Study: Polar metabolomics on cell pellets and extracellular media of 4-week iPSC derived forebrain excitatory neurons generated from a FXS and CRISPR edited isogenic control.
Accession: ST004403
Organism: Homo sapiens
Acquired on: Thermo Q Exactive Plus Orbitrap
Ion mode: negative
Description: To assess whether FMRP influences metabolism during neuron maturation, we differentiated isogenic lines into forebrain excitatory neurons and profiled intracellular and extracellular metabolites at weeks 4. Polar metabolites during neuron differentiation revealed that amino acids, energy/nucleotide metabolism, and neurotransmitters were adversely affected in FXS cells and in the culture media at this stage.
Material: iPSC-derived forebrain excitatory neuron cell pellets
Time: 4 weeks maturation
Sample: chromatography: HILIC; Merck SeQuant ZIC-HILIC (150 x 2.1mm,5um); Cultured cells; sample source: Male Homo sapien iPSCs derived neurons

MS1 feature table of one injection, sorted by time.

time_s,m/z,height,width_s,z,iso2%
669,147.029,1.6e5,58,-,-
669,104.024,1.4e5,10,-,-
669,237.089,1.3e5,6,-,-
669,242.105,1.1e5,6,-,-
669,117.045,1.1e5,17,-,-
669,255.100,1.1e5,8,-,-
669,76.987,9.4e4,6,-,-
669,218.068,9.4e4,19,-,-
669,230.068,9.0e4,6,-,-
669,72.008,8.3e4,65,-,-
669,167.057,7.2e4,12,-,-
669,96.044,7.0e4,38,-,-
669,164.057,6.8e4,9,-,-
669,206.068,6.6e4,6,-,-
669,149.071,6.5e4,9,-,-
669,221.068,6.4e4,7,-,-
669,167.045,6.2e4,23,-,-
669,152.082,5.9e4,9,-,-
669,102.018,5.7e4,60,-,-
669,251.105,5.6e4,9,-,-
669,139.014,5.6e4,9,-,-
670,243.100,1.1e5,6,-,-
670,241.084,1.0e5,7,-,-
671,189.078,4.6e5,17,-,-
671,110.035,4.5e5,19,-,-
671,186.078,4.4e5,19,1,-
671,162.066,4.3e5,19,-,-
671,187.062,3.9e5,19,-,-
671,149.046,3.7e5,17,-,-
671,125.035,3.6e5,19,-,-
671,137.035,3.6e5,19,-,-
671,172.062,3.6e5,9,-,-
671,202.073,3.6e5,9,-,-
671,144.056,3.5e5,9,-,-
671,160.051,3.5e5,19,-,-
671,116.024,3.3e5,9,-,-
671,146.035,3.3e5,9,-,-
671,173.046,3.3e5,17,-,-
671,86.023,3.2e5,39,-,-
671,177.077,3.1e5,19,-,-
671,138.066,3.1e5,20,-,-
671,146.071,2.7e5,9,-,-
671,164.046,2.7e5,17,-,-
671,111.055,2.7e5,33,-,-
671,150.030,2.6e5,17,-,-
671,158.046,2.6e5,9,-,-
671,184.062,2.6e5,9,-,-
671,216.089,2.5e5,9,-,-
671,173.083,2.5e5,9,-,-
671,123.019,2.5e5,9,-,-
671,152.046,2.4e5,17,-,-
671,94.003,2.3e5,9,-,-
671,201.078,2.3e5,9,-,-
671,166.061,2.2e5,9,-,-
671,108.055,2.2e5,19,-,-
671,191.057,2.1e5,19,-,-
671,214.073,2.1e5,9,-,-
671,89.013,2.0e5,9,-,-
671,188.057,2.0e5,9,-,-
671,210.078,2.0e5,9,-,-
671,178.062,1.9e5,9,-,-
671,174.066,1.8e5,19,-,-
671,185.082,1.8e5,20,-,-
671,135.030,1.7e5,17,-,-
671,160.062,1.7e5,7,-,-
671,120.019,1.6e5,19,-,-
671,204.089,1.6e5,9,-,-
671,183.067,1.6e5,9,-,-
671,213.089,1.6e5,20,-,-
671,140.046,1.6e5,17,-,-
671,142.040,1.6e5,9,-,-
671,98.035,1.6e5,26,-,-
671,196.062,1.6e5,9,-,-
671,205.073,1.5e5,9,-,-
671,174.078,1.5e5,9,-,-
671,161.082,1.5e5,19,-,-
671,159.030,1.5e5,9,-,-
671,200.094,1.5e5,9,-,-
671,156.056,1.4e5,9,-,-
671,119.060,1.4e5,19,-,-
671,164.082,1.4e5,17,-,-
671,158.035,1.4e5,7,-,-
671,212.094,1.4e5,9,-,-
671,135.067,1.4e5,17,-,-
671,191.093,1.4e5,9,-,-
671,76.003,1.4e5,7,-,-
671,162.078,1.4e5,9,-,-
671,158.072,1.4e5,9,-,-
671,151.062,1.4e5,13,-,-
671,200.057,1.4e5,9,-,-
671,155.035,1.3e5,9,-,-
671,199.062,1.3e5,9,-,-
671,135.019,1.3e5,9,-,-
671,137.046,1.3e5,7,-,-
671,211.073,1.3e5,9,-,-
671,176.046,1.2e5,17,-,-
671,203.057,1.2e5,7,-,-
671,169.051,1.2e5,9,-,-
671,162.030,1.2e5,9,-,-
671,149.035,1.1e5,9,-,-
